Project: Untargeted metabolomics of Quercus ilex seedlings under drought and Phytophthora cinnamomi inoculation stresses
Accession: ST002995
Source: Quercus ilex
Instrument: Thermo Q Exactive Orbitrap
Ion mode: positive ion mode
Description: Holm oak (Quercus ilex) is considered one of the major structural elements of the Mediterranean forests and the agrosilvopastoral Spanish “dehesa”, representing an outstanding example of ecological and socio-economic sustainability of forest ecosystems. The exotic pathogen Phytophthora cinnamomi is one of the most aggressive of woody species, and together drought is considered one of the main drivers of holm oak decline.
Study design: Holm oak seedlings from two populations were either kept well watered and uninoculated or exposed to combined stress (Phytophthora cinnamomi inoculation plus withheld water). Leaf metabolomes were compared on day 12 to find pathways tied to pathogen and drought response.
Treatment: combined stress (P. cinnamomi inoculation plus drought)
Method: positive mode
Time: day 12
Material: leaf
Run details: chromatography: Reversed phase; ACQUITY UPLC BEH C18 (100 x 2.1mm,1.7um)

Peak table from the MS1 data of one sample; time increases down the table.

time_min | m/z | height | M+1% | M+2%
5.45 | 133.1010 | 5.8e6 | 9 | -
5.45 | 338.0805 | 4.4e6 | - | -
5.45 | 163.1114 | 4.2e6 | - | -
5.45 | 133.0646 | 4.0e6 | - | -
5.45 | 589.2247 | 3.7e6 | - | -
5.45 | 121.0646 | 3.5e6 | - | -
5.45 | 91.0539 | 2.9e6 | - | -
5.45 | 263.1040 | 2.7e6 | - | -
5.45 | 159.1165 | 2.5e6 | - | -
5.45 | 145.1009 | 2.2e6 | - | -
5.45 | 122.0724 | 2.1e6 | - | -
5.45 | 345.1069 | 2.1e6 | - | -
5.45 | 485.1623 | 1.8e6 | - | -
5.45 | 327.0732 | 1.8e6 | - | -
5.45 | 115.0751 | 1.6e6 | - | -
5.45 | 370.1067 | 1.3e6 | - | -
5.45 | 191.1036 | 1.2e6 | - | -
5.45 | 139.0751 | 1.2e6 | - | -
5.45 | 537.1941 | 1.2e6 | - | -
5.45 | 325.0729 | 1.1e6 | - | -
5.45 | 83.0489 | 1.0e6 | - | -
5.46 | 175.1478 | 8.7e6 | 13 | -
5.46 | 193.1585 | 8.5e6 | - | -
5.46 | 251.1613 | 5.9e6 | - | -
5.46 | 309.1304 | 2.5e6 | - | -
5.46 | 163.1478 | 2.3e6 | - | -
5.46 | 211.1300 | 1.6e6 | - | -
5.46 | 489.2305 | 1.4e6 | 30 | -
5.46 | 379.1745 | 1.3e6 | - | -
5.46 | 213.1455 | 1.1e6 | - | -
5.48 | 559.2143 | 4.6e6 | 30 | -
5.48 | 331.1535 | 3.1e6 | - | -
5.48 | 545.1623 | 3.0e6 | 26 | -
5.48 | 563.2303 | 2.1e6 | 24 | -
5.48 | 396.2012 | 1.5e6 | - | -
5.48 | 149.1322 | 1.0e6 | - | -
5.49 | 193.0858 | 8.7e6 | 12 | -
5.49 | 363.1433 | 5.1e6 | 20 | -
5.49 | 547.1781 | 4.6e6 | 26 | -
5.49 | 209.1145 | 4.5e6 | 10 | -
5.49 | 447.1619 | 4.0e6 | - | -
5.49 | 554.2589 | 3.3e6 | 30 | -
5.49 | 348.2012 | 3.2e6 | - | -
5.49 | 187.1326 | 2.7e6 | - | -
5.49 | 251.1269 | 1.2e6 | - | -
5.49 | 407.1694 | 1.1e6 | - | -
5.49 | 393.1537 | 9.5e5 | - | -
5.50 | 147.0438 | 4.4e6 | 9 | -
5.50 | 575.1727 | 3.1e6 | 29 | -
5.50 | 475.1779 | 1.9e6 | - | -
5.50 | 279.1200 | 1.7e6 | - | -
5.50 | 542.2228 | 1.6e6 | - | -
5.50 | 413.2138 | 1.4e6 | - | -
5.50 | 162.0911 | 1.4e6 | - | -
5.50 | 495.1830 | 1.4e6 | - | -
5.50 | 242.1747 | 1.3e6 | - | -
5.50 | 539.1728 | 1.3e6 | - | -
5.50 | 165.0544 | 9.3e5 | - | -
5.52 | 433.2062 | 2.3e6 | - | -
5.52 | 309.0962 | 1.7e6 | - | -
5.52 | 451.2168 | 1.5e6 | - | -
5.52 | 364.1960 | 1.2e6 | - | -
5.53 | 361.1641 | 8.3e6 | 22 | -
5.53 | 263.1274 | 4.3e6 | - | -
5.53 | 443.1904 | 4.2e6 | - | -
5.53 | 311.1485 | 4.1e6 | - | -
5.53 | 575.2094 | 3.9e6 | - | -
5.53 | 233.0781 | 3.9e6 | - | -
5.53 | 465.1725 | 2.7e6 | - | -
5.53 | 570.2541 | 1.8e6 | - | -
5.53 | 233.1169 | 1.6e6 | - | -
5.53 | 545.1982 | 1.5e6 | - | -
5.53 | 383.1307 | 1.4e6 | - | -
5.53 | 319.0809 | 9.9e5 | - | -
5.55 | 529.2038 | 6.7e6 | - | -
5.55 | 524.2484 | 4.3e6 | - | -
5.55 | 389.1779 | 3.1e6 | - | -
5.55 | 402.1836 | 2.3e6 | 52 | -
5.55 | 397.1640 | 2.3e6 | 25 | -
5.55 | 507.2217 | 1.8e6 | - | -
5.55 | 174.1486 | 1.5e6 | - | -
5.55 | 205.1432 | 1.5e6 | - | -
5.55 | 519.2040 | 9.7e5 | - | -
5.55 | 221.1171 | 9.3e5 | - | -
5.55 | 237.1119 | 9.2e5 | - | -
5.56 | 371.1672 | 3.5e6 | - | -
5.56 | 545.1622 | 2.5e6 | - | -
5.56 | 549.1935 | 2.1e6 | - | -
5.56 | 289.0703 | 2.0e6 | - | -
5.56 | 579.2200 | 1.6e6 | 31 | -
5.56 | 417.1516 | 1.3e6 | - | -
5.56 | 415.1745 | 1.1e6 | - | -
5.57 | 571.1988 | 7.4e6 | 25 | -
5.57 | 597.2298 | 6.5e6 | 31 | 8
5.57 | 211.1299 | 2.5e6 | - | -
5.57 | 449.0707 | 2.0e6 | - | -
5.57 | 207.1013 | 1.8e6 | - | -
5.57 | 455.2114 | 1.3e6 | - | -
5.57 | 531.2042 | 9.9e5 | - | -
5.57 | 385.1640 | 9.3e5 | - | -
5.59 | 272.2216 | 9.5e6 | 17 | -
5.59 | 173.1322 | 9.0e6 | - | -
5.59 | 348.2012 | 8.7e6 | - | -
5.59 | 123.0802 | 7.4e6 | - | -
5.59 | 121.0646 | 6.2e6 | - | -
5.59 | 149.1322 | 6.0e6 | - | -
5.59 | 175.1478 | 4.2e6 | - | -
5.59 | 153.0907 | 4.1e6 | - | -
5.59 | 135.0802 | 3.8e6 | - | -
5.59 | 183.1377 | 2.9e6 | - | -
5.59 | 311.1162 | 2.7e6 | - | -
5.59 | 107.0489 | 2.3e6 | - | -
5.59 | 155.1064 | 2.2e6 | - | -
5.59 | 601.1178 | 2.0e6 | 33 | -
5.59 | 131.0853 | 1.9e6 | - | -
5.59 | 387.2006 | 1.9e6 | - | -
5.59 | 125.0959 | 1.4e6 | - | -
5.59 | 376.2323 | 1.4e6 | - | -
5.59 | 343.1417 | 9.6e5 | - | -
5.59 | 99.0802 | 9.4e5 | - | -
5.59 | 85.0646 | 9.1e5 | - | -
5.60 | 521.2008 | 6.3e6 | - | -
5.60 | 461.1622 | 5.3e6 | - | -
5.60 | 533.2196 | 4.4e6 | 23 | -
5.60 | 434.1707 | 3.1e6 | - | -
5.60 | 105.0697 | 2.7e6 | - | -
5.60 | 501.1934 | 2.4e6 | - | -
5.60 | 95.0853 | 2.2e6 | - | -
5.60 | 200.1431 | 2.1e6 | - | -
5.60 | 543.1830 | 1.9e6 | - | -
5.60 | 597.2741 | 1.5e6 | - | -
5.60 | 415.1578 | 1.1e6 | - | -
5.60 | 447.1832 | 1.1e6 | - | -
5.61 | 585.2743 | 7.6e6 | 29 | -
5.61 | 369.1514 | 5.7e6 | 16 | -
5.61 | 255.0900 | 4.7e6 | - | -
5.61 | 303.0131 | 4.5e6 | 15 | -
5.61 | 93.0697 | 4.1e6 | - | -
5.61 | 139.1115 | 3.5e6 | - | -
5.61 | 602.3009 | 3.1e6 | - | -
5.61 | 301.0339 | 2.2e6 | - | -
5.61 | 167.1427 | 1.9e6 | - | -
5.61 | 312.1140 | 1.7e6 | - | -
5.61 | 411.1984 | 1.7e6 | 26 | -
5.61 | 569.2561 | 1.5e6 | - | -
5.61 | 253.1406 | 1.5e6 | - | -
5.61 | 188.1642 | 1.4e6 | - | -
5.61 | 231.1587 | 1.4e6 | - | -
5.61 | 177.0543 | 1.1e6 | - | -
5.61 | 406.2428 | 1.0e6 | - | -
5.63 | 153.1271 | 4.6e6 | 10 | -
5.63 | 137.0595 | 4.2e6 | - | -
5.63 | 211.1688 | 2.3e6 | - | -
5.63 | 609.2299 | 1.7e6 | - | -
5.63 | 179.1065 | 1.3e6 | - | -
5.63 | 293.1014 | 9.7e5 | - | -
5.64 | 525.1571 | 3.5e6 | - | -
5.64 | 171.1376 | 3.1e6 | - | -
5.64 | 293.1467 | 1.3e6 | - | -
5.64 | 251.1613 | 1.1e6 | - | -
5.64 | 596.2546 | 9.7e5 | - | -
5.65 | 227.1274 | 8.4e6 | 12 | -
5.65 | 133.1010 | 6.8e6 | 12 | -
5.65 | 437.1225 | 3.9e6 | 29 | -
5.65 | 247.0937 | 2.4e6 | - | -
5.65 | 127.0751 | 1.6e6 | - | -
5.65 | 515.1881 | 1.5e6 | - | -
5.65 | 239.1249 | 1.0e6 | - | -
5.65 | 459.1045 | 9.4e5 | - | -
5.67 | 437.1431 | 6.7e6 | 21 | -
5.67 | 183.1377 | 4.9e6 | - | -
5.67 | 563.2091 | 4.7e6 | 28 | -
5.67 | 619.2564 | 3.3e6 | 27 | -
5.67 | 165.1272 | 2.7e6 | - | -
5.67 | 405.3142 | 2.6e6 | - | -
5.67 | 416.3051 | 2.2e6 | - | -
5.67 | 239.1638 | 2.0e6 | - | -
5.67 | 161.0594 | 1.9e6 | - | -
5.67 | 459.1254 | 1.8e6 | - | -
5.67 | 362.7697 | 1.7e6 | - | -
5.67 | 221.1533 | 1.6e6 | - | -
5.67 | 179.1427 | 1.6e6 | - | -
5.67 | 317.1016 | 1.5e6 | 21 | -
5.67 | 239.0910 | 1.4e6 | - | -
5.67 | 377.1590 | 1.4e6 | - | -
5.67 | 489.1934 | 1.4e6 | - | -
5.67 | 197.0808 | 1.2e6 | - | -
5.67 | 111.0802 | 1.1e6 | - | -
5.67 | 265.1410 | 9.2e5 | - | -
5.68 | 191.1039 | 8.8e6 | 10 | -
5.68 | 109.0646 | 6.6e6 | - | -
5.68 | 555.2640 | 6.3e6 | 27 | -
5.68 | 331.1535 | 4.2e6 | 20 | -
5.68 | 123.1166 | 3.6e6 | - | -
5.68 | 495.1126 | 3.2e6 | - | -
5.68 | 572.2904 | 3.1e6 | - | -
5.68 | 547.2354 | 2.0e6 | - | -
5.68 | 517.2247 | 1.9e6 | - | -
5.68 | 297.1091 | 1.9e6 | - | -
5.68 | 558.2539 | 1.8e6 | 29 | -
